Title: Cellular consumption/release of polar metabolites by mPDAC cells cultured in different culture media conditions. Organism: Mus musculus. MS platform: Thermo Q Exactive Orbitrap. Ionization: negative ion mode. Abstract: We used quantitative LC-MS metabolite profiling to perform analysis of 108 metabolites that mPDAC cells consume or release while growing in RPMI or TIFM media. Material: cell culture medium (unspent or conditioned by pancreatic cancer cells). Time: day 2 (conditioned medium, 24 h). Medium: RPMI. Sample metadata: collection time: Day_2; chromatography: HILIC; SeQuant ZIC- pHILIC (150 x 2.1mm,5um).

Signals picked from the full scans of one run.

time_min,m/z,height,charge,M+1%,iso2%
10.02,260.966,2.9e4,-,-,-
10.02,137.025,2.8e4,-,-,-
10.02,254.028,2.5e4,-,-,-
10.02,178.468,2.4e4,-,-,-
10.04,96.010,1.0e5,-,-,-
10.04,281.049,8.3e4,-,-,-
10.04,127.025,3.8e4,-,-,-
10.04,404.953,2.0e4,-,-,-
10.04,185.219,2.0e4,-,-,-
10.06,153.029,6.8e4,-,-,-
10.06,114.057,4.8e4,-,-,-
10.06,323.101,4.4e4,-,-,-
10.06,431.050,4.0e4,-,-,-
10.06,309.027,3.8e4,-,-,-
10.06,73.700,2.0e4,-,-,-
10.08,301.978,1.8e5,1,15,-
10.08,196.078,2.9e4,-,-,-
10.08,275.121,2.9e4,-,-,-
10.08,257.035,2.2e4,-,-,-
10.08,285.084,2.2e4,-,-,-
10.10,302.975,2.0e5,-,-,-
10.10,197.086,5.2e4,-,-,-
10.10,177.071,4.3e4,-,-,-
10.10,163.036,4.1e4,-,-,-
10.10,299.975,4.1e4,-,-,-
10.10,232.977,2.3e4,-,-,-
10.10,422.964,2.0e4,-,-,-
10.12,145.052,8.6e4,-,-,-
10.12,94.972,6.7e4,-,-,-
10.12,258.984,6.7e4,-,-,-
10.12,150.088,5.9e4,-,-,-
10.12,306.013,5.5e4,-,-,-
10.12,166.064,4.0e4,-,-,-
10.12,447.025,3.8e4,-,-,-
10.12,144.031,3.4e4,-,-,-
10.12,341.033,2.5e4,-,-,-
10.12,360.946,2.4e4,-,-,-
10.12,341.111,2.1e4,-,-,-
10.12,96.967,2.1e4,-,-,-
10.14,188.058,1.6e5,-,-,-
10.14,270.105,1.4e5,-,-,-
10.14,82.030,8.9e4,-,-,-
10.14,132.924,8.1e4,-,-,-
10.14,369.048,6.6e4,-,-,-
10.14,382.992,5.7e4,-,-,-
10.14,174.963,5.6e4,-,-,-
10.14,144.068,5.1e4,-,-,-
10.14,239.025,4.1e4,-,-,-
10.14,123.057,3.5e4,-,-,-
10.14,140.920,3.4e4,-,-,-
10.14,94.987,2.8e4,-,-,-
10.14,277.966,2.7e4,-,-,-
10.14,185.966,2.1e4,-,-,-
10.14,84.013,2.0e4,-,-,-
10.16,286.914,2.1e5,-,-,-
10.16,116.929,1.7e5,-,-,-
10.16,313.933,1.0e5,-,-,-
10.16,288.911,9.5e4,-,-,-
10.16,254.884,8.2e4,-,-,-
10.16,211.933,4.7e4,-,-,-
10.16,324.046,4.5e4,-,-,-
10.16,136.044,4.4e4,-,-,-
10.16,166.959,4.3e4,-,-,-
10.16,317.003,3.4e4,-,-,-
10.16,364.892,3.0e4,-,-,-
10.16,212.930,2.9e4,-,-,-
10.16,117.930,2.8e4,-,-,-
10.16,86.044,2.4e4,-,-,-
10.16,335.026,1.9e4,-,-,-
10.16,312.901,1.9e4,-,-,-
10.18,319.030,2.3e5,1,14,-
10.18,209.936,1.4e5,-,-,-
10.18,236.955,5.7e4,-,-,-
10.18,77.015,4.6e4,-,-,-
10.18,184.969,3.8e4,-,-,-
10.18,411.093,3.7e4,-,-,-
10.18,292.893,3.5e4,-,-,-
10.18,287.913,3.5e4,-,-,-
10.18,370.872,3.1e4,-,-,-
10.18,136.938,2.3e4,-,-,-
10.18,283.109,2.3e4,-,-,-
10.20,310.904,1.5e5,-,-,-
10.20,233.926,7.9e4,-,-,-
10.20,237.952,4.3e4,-,-,-
10.20,311.904,3.1e4,-,-,-
10.20,268.903,2.6e4,-,-,-
10.20,156.945,2.3e4,-,-,-
10.20,335.014,2.3e4,-,-,-
10.20,397.008,2.3e4,-,-,-
10.20,192.913,2.1e4,-,-,-
10.20,194.942,1.9e4,-,-,-
10.22,197.960,4.7e4,-,-,-
10.22,284.140,4.5e4,-,-,-
10.22,138.060,4.4e4,-,-,-
10.22,188.941,3.4e4,-,-,-
10.22,122.969,3.3e4,-,-,-
10.22,424.006,3.2e4,-,-,-
10.22,298.916,2.7e4,-,-,-
10.22,201.101,2.6e4,-,-,-
10.22,165.060,2.2e4,-,-,-
